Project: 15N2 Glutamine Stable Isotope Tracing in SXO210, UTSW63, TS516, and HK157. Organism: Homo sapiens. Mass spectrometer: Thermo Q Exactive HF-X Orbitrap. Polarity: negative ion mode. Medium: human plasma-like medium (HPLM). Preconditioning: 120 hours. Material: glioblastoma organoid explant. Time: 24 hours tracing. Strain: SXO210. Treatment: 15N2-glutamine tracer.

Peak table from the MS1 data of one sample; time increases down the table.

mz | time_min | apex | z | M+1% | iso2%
165.007 | 8.24 | 6.1e5 | - | - | -
165.031 | 8.24 | 4.5e5 | - | - | -
275.054 | 8.24 | 4.1e5 | - | - | -
258.070 | 8.24 | 2.8e5 | - | - | -
181.009 | 8.24 | 2.1e5 | - | - | -
161.994 | 8.24 | 1.6e5 | - | - | -
147.946 | 8.24 | 1.4e5 | - | - | -
119.059 | 8.24 | 1.3e5 | - | - | -
235.953 | 8.24 | 1.0e5 | - | - | -
186.038 | 8.26 | 2.7e5 | - | - | -
236.030 | 8.26 | 2.3e5 | - | - | -
114.980 | 8.26 | 1.1e5 | - | - | -
155.947 | 8.26 | 9.6e4 | - | - | -
246.981 | 8.26 | 8.9e4 | - | - | -
231.060 | 8.28 | 6.2e5 | - | - | -
338.984 | 8.28 | 3.5e5 | - | - | -
284.267 | 8.28 | 2.6e5 | - | - | -
122.023 | 8.28 | 2.2e5 | - | - | -
296.051 | 8.28 | 2.2e5 | - | - | -
239.077 | 8.28 | 1.6e5 | - | - | -
388.013 | 8.28 | 1.5e5 | - | - | -
339.199 | 8.28 | 1.3e5 | - | - | -
134.865 | 8.28 | 1.1e5 | - | - | -
241.012 | 8.28 | 9.9e4 | - | - | -
80.012 | 8.28 | 9.7e4 | - | - | -
278.000 | 8.30 | 9.8e5 | - | - | -
664.117 | 8.30 | 2.6e5 | - | - | -
165.579 | 8.30 | 1.0e5 | - | - | -
346.055 | 8.32 | 5.8e5 | - | - | -
72.009 | 8.32 | 1.8e5 | - | - | -
318.022 | 8.32 | 1.4e5 | - | - | -
111.009 | 8.32 | 9.8e4 | - | - | -
244.059 | 8.34 | 6.6e5 | - | - | -
182.058 | 8.34 | 5.1e5 | - | - | -
121.027 | 8.34 | 4.1e5 | - | - | -
122.985 | 8.34 | 3.5e5 | - | - | -
160.949 | 8.34 | 1.5e5 | - | - | -
178.972 | 8.34 | 1.4e5 | - | - | -
159.066 | 8.34 | 1.3e5 | - | - | -
242.985 | 8.34 | 1.1e5 | - | - | -
